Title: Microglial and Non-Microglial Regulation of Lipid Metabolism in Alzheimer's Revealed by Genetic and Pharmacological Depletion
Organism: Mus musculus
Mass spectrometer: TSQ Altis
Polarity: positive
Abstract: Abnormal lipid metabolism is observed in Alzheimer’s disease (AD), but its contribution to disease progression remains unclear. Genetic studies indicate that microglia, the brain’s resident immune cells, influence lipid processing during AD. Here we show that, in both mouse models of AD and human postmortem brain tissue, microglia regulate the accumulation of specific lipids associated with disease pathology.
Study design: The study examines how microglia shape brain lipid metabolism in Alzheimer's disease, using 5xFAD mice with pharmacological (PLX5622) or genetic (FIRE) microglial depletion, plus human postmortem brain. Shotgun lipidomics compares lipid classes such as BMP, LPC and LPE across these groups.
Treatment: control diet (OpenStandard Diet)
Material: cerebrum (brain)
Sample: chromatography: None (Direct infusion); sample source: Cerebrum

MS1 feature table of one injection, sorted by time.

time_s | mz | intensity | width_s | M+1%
6 | 724.4 | 1.6e6 | 3 | -
6 | 723.3 | 8.7e5 | 3 | -
6 | 726.3 | 6.0e5 | 3 | 65
6 | 780.9 | 2.0e5 | 8 | -
7 | 667.8 | 8.5e4 | 6 | -
7 | 674.6 | 1.4e5 | 5 | -
9 | 553.7 | 4.0e4 | 7 | -
10 | 819.9 | 1.3e5 | 11 | -
10 | 774.6 | 1.2e5 | 10 | -
11 | 596.8 | 8.5e4 | 5 | -
12 | 832.7 | 1.6e5 | 5 | -
12 | 708.7 | 1.3e5 | 4 | -
13 | 651.4 | 1.5e7 | 3 | -
13 | 650.4 | 2.7e6 | 3 | -
13 | 804.8 | 1.4e5 | 7 | -
14 | 756.7 | 1.2e5 | 7 | -
14 | 703.5 | 1.1e5 | 4 | -
